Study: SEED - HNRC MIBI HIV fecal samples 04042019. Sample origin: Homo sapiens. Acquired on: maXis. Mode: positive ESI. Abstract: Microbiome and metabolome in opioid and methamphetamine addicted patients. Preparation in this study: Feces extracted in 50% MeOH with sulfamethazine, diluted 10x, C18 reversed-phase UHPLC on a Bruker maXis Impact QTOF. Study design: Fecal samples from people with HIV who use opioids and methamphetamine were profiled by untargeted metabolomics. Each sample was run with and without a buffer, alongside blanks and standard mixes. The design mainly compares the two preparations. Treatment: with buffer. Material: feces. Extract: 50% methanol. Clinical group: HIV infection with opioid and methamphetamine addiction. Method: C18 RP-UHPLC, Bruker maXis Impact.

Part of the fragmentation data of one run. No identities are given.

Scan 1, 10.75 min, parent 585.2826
129.072	5
158.978	11
160.975	7
275.041	13
276.042	2
277.037	7
311.253	100
312.256	20
313.247	4
581.371	3
582.370	31
583.373	7
585.284	7

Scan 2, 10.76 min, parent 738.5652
80.949	2
317.211	1
414.301	1
417.237	1
419.254	1
436.280	1
454.297	3
455.297	1
663.534	3
664.537	1
669.417	2
671.428	1
675.492	2
676.497	2
679.526	3
680.538	2
701.417	1
701.509	12
702.511	6
703.516	2
720.550	2
722.556	1
735.493	1
735.579	1
736.169	1
736.499	1
738.563	100

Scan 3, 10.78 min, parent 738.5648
80.949	5
82.946	2
117.094	1
317.212	2
417.235	1
419.257	4
436.286	1
454.291	2
455.293	2
654.518	1
655.522	1
663.530	1
669.426	2
675.497	6
676.503	3
677.496	1
679.524	5
680.529	2
701.509	32
702.510	16
703.514	5
720.547	1
721.562	1
735.489	2
735.551	1
735.837	1
736.507	1
738.564	100

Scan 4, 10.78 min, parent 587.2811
129.071	6
158.978	14
160.974	6
162.972	2
275.040	11
277.040	6
311.253	100
312.256	20
313.251	6
585.285	9
587.281	5

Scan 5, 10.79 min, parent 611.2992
129.071	5
158.978	10
160.975	8
275.040	11
277.038	6
337.269	100
338.272	22
339.267	4
357.281	3
611.302	9

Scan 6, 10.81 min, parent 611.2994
129.071	4
158.978	14
160.974	5
275.041	11
276.043	3
277.037	7
337.269	100
338.271	24
339.265	5
357.280	4
611.296	9

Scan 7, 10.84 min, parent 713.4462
80.950	1
82.946	1
156.070	1
215.183	1
229.159	1
321.261	1
339.271	1
413.210	1
414.299	7
419.253	3
433.205	1
465.380	1
653.504	4
654.519	4
675.491	16
676.498	9
677.498	2
711.468	2
713.445	100

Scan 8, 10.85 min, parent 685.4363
684.993	1
685.436	100
685.538	3

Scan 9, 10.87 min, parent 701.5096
223.067	4
355.081	3
356.071	3
401.233	3
414.303	3
419.254	37
420.257	11
699.469	3
701.506	100

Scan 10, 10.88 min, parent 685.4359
405.263	1
685.436	100

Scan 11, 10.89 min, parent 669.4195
325.214	1
327.226	1
498.275	1
607.471	1
608.471	2
610.394	1
666.611	1
669.419	100

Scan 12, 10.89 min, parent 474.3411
208.044	11
209.051	4
474.340	100
